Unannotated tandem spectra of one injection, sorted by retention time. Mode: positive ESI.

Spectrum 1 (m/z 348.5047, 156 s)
# s >20%
260.9118 / 297.4889 / 308.9108 / 329.8898

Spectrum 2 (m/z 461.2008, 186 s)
# s >20%
459.1844 / 461.1999
# w <5%
368.8792

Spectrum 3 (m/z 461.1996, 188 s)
# s >20%
459.1827 / 461.2009
# m 5-20%
130.0493 / 139.1137 / 162.0189 / 428.8495

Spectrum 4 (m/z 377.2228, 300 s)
# s >20%
377.2195
# m 5-20%
290.8996 / 299.9025 / 308.9005 / 311.1166 / 312.9119 / 320.8858 / 329.1263 / 330.9222 / 375.2005
# w <5%
285.1411 / 292.9004

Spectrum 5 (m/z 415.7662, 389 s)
# s >20%
104.1070 / 131.0028 / 167.0446 / 184.0733 / 228.9782 / 277.1537 / 317.1785 / 331.2155 / 335.1903 / 336.1947 / 353.2018 / 413.2294
# m 5-20%
86.0955 / 112.9928 / 139.0312 / 149.0136 / 154.9430 / 158.0421 / 185.0780 / 190.9641 / 198.9662 / 210.9693 / 216.9783 / 240.0338 / 240.0988 / 254.9928 / 258.0412 / 268.1503 / 273.0080 / 279.2293 / 286.1612 / 296.0560 / 313.2078 / 314.0699 / 354.2075 / 414.2303

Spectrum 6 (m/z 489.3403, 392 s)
# s >20%
489.3390
# m 5-20%
104.1061 / 154.9426 / 184.0727 / 228.9767 / 419.1775 / 437.1859 / 478.3316
# w <5%
136.9280 / 210.9712 / 266.2852 / 401.1694 / 446.8683

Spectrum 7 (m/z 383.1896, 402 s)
# s >20%
227.0591 / 365.1784 / 366.1795 / 383.1884
# m 5-20%
97.9685 / 141.0208 / 191.0355 / 205.0387 / 209.0502 / 255.0717 / 267.0876 / 273.0808 / 275.0939 / 293.1024 / 325.1952 / 337.2117 / 343.2051 / 361.2224
# w <5%
104.9999 / 128.9858 / 151.9994 / 181.0255 / 184.0771 / 193.0342 / 207.0532 / 214.0497 / 215.0593 / 228.0648 / 247.0647 / 249.0804 / 253.0874 / 265.0728 / 274.0847 / 281.1083 / 363.1696 / 367.1833

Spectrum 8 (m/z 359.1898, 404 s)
# s >20%
341.1802 / 359.1894
# m 5-20%
115.9784 / 128.9861 / 146.9968 / 201.0430 / 247.0645 / 254.0823 / 265.0750 / 342.1830
# w <5%
110.9750 / 129.9946 / 148.0038 / 183.0325 / 202.0508 / 210.0590 / 211.0276 / 229.0480 / 236.0739 / 241.0757

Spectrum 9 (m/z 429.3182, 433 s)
# s >20%
429.3186
# m 5-20%
184.0724 / 369.2122 / 387.2180
# w <5%
190.9624 / 216.9762 / 311.2938 / 405.2351 / 427.3402

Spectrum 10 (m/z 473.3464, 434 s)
# s >20%
473.3453
# m 5-20%
184.0747 / 387.2173
# w <5%
369.2080

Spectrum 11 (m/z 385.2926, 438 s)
# s >20%
385.2934
# m 5-20%
369.2110
# w <5%
125.0003 / 184.0764 / 243.0921 / 332.8920

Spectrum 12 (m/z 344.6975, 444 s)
# s >20%
163.0160 / 229.0750 / 247.0851 / 283.2642
# m 5-20%
86.0976 / 125.0000 / 184.0748 / 211.0632 / 217.0775 / 230.0798 / 248.0892 / 265.0960 / 331.2184

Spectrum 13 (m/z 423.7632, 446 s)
# s >20%
86.0960 / 124.9995 / 163.0154 / 184.0728 / 247.0857 / 269.1044 / 287.1191 / 331.2121 / 351.1867 / 369.1945 / 387.2070 / 388.2076 / 419.2582
# m 5-20%
104.1057 / 164.0224 / 181.0267 / 229.0781 / 231.0969 / 240.9183 / 241.1097 / 251.0911 / 257.1031 / 259.1214 / 264.2632 / 270.1103 / 288.1220 / 311.2921 / 313.2054 / 333.1736 / 337.1670 / 352.1928 / 355.2202 / 369.1554 / 370.2021 / 387.1671 / 420.2572

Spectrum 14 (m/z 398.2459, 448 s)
# s >20%
398.2455
# m 5-20%
184.0742 / 337.2057
# w <5%
86.0940 / 136.9311 / 154.9426 / 163.0121 / 338.2080

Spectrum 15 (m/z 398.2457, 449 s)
# s >20%
398.2457
# m 5-20%
184.0759 / 337.2038
# w <5%
86.0952 / 163.0142 / 311.2988 / 313.2040 / 319.1944

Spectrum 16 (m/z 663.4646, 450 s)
# s >20%
663.4654
# m 5-20%
184.0734
# w <5%
311.2942 / 477.3547

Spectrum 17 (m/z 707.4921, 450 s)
# s >20%
184.0734 / 707.4910
# m 5-20%
311.2921
# w <5%
185.0773 / 504.2603

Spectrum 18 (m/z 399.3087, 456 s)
# s >20%
399.3095
# w <5%
184.0754 / 217.1070 / 335.1893 / 337.2076

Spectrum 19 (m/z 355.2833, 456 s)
# s >20%
355.2821
# m 5-20%
317.1784 / 335.1920
# w <5%
154.9418 / 217.0726 / 336.1993

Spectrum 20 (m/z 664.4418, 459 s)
# s >20%
184.0733 / 664.4402
# m 5-20%
311.2974
# w <5%
185.0768 / 317.1792 / 341.3026 / 479.3783 / 481.3438 / 481.3803 / 504.2573

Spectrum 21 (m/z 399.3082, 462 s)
# s >20%
399.3076
# m 5-20%
311.2948 / 337.2039
# w <5%
331.2204 / 355.2201

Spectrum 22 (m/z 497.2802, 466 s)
# s >20%
441.2209 / 497.2808
# m 5-20%
184.0739
# w <5%
442.2202

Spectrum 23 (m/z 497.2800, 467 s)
# s >20%
441.2167 / 497.2806
# m 5-20%
184.0745 / 277.0954 / 442.2222 / 478.3321
# w <5%
283.0881 / 371.2503 / 494.5710

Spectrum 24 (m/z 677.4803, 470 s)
# s >20%
184.0735 / 677.4813
# m 5-20%
185.0759

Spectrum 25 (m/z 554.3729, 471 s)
# s >20%
554.3732
# m 5-20%
184.0742
# w <5%
104.1061 / 367.1913 / 411.3521 / 412.3498 / 552.4048

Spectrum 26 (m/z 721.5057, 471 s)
# s >20%
184.0730 / 721.5064
# m 5-20%
164.0079 / 373.2112 / 374.2221 / 718.4153 / 718.4647 / 719.4402
# w <5%
283.0128 / 577.5267 / 701.4299 / 719.4023 / 719.5178

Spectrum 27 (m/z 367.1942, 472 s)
# s >20%
367.1954
# m 5-20%
97.9690 / 184.0711 / 227.0595 / 249.0807
# w <5%
109.1011 / 191.0391 / 197.0477

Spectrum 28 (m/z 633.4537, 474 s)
# s >20%
633.4560
# m 5-20%
184.0738
# w <5%
311.2950 / 353.2693

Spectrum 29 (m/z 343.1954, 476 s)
# s >20%
343.1952
# w <5%
97.9687 / 105.0020 / 121.1017 / 123.0136 / 129.9948 / 133.9896 / 137.0289 / 141.0232 / 147.1176 / 155.0385 / 159.0315 / 165.0588 / 171.0332 / 181.0555 / 183.0347 / 189.0452 / 193.0556 / 195.0673 / 201.0441 / 202.0486 / 211.0669 / 215.0566 / 227.0601 / 229.0758 / 241.0725 / 250.0856 / 251.0927 / 263.0967 / 279.0830 / 281.1042 / 283.1241 / 283.1616 / 325.1898

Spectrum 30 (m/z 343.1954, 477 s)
# s >20%
343.1948
# w <5%
97.9670 / 105.0016 / 128.9864 / 129.9946 / 141.0233 / 165.0231 / 183.0346 / 189.0477 / 194.0504 / 195.0683 / 201.0430 / 202.0523 / 211.0655 / 229.0762 / 269.1414 / 281.1075 / 325.1794 / 341.1747

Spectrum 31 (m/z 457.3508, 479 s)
# s >20%
457.3508
# m 5-20%
337.2059
# w <5%
184.0757 / 319.1985 / 325.2076 / 338.2018 / 355.2151 / 455.3270

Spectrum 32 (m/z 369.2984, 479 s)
# s >20%
369.2991
# m 5-20%
311.2949 / 312.3032 / 325.2117 / 339.2151 / 341.2019
# w <5%
338.2058

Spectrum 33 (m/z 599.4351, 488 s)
# s >20%
337.2045
# m 5-20%
319.1951 / 338.2073 / 355.2159 / 597.0499
# w <5%
506.3597 / 596.7151

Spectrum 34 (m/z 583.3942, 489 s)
# s >20%
583.3926
# m 5-20%
184.0724 / 478.3330
# w <5%
325.1996 / 337.2089 / 504.3353 / 537.1169 / 580.3699

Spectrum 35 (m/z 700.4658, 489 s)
# s >20%
184.0734 / 339.2926 / 700.4662
# m 5-20%
311.2963 / 340.2941 / 517.3870
# w <5%
146.9823 / 233.1768 / 266.2834 / 312.2932 / 313.2791 / 364.2626 / 449.2807 / 518.3923 / 561.5402 / 641.3659 / 642.3837 / 698.4351

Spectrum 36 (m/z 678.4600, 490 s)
# s >20%
184.0731 / 678.4559
# m 5-20%
185.0757 / 495.4027

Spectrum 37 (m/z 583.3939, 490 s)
# s >20%
583.3941
# w <5%
184.0682 / 580.3572

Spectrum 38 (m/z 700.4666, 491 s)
# s >20%
184.0733 / 339.2906 / 700.4702
# m 5-20%
311.2962 / 313.2731 / 340.2927 / 517.3829 / 641.3758 / 698.4357
# w <5%
121.0994 / 208.0009 / 247.2449 / 264.2709 / 265.2592 / 312.2970 / 364.2635 / 518.3964 / 642.3861 / 696.9354

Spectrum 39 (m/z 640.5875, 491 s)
# s >20%
255.2336 / 283.2644 / 284.2686 / 311.2939 / 640.5850
# m 5-20%
256.2326 / 312.2999
# w <5%
184.0748 / 285.2700 / 637.3771 / 638.3732

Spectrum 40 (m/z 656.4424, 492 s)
# s >20%
656.4417
# m 5-20%
184.0729
# w <5%
653.4022 / 654.3940 / 654.4392

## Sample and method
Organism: Mus musculus
MS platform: impact
Preparation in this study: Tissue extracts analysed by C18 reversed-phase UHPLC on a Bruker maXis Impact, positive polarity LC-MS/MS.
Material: uterus
Method: C18 RP-UHPLC positive maXis Impact
Treatment: GBS colonization
Keywords: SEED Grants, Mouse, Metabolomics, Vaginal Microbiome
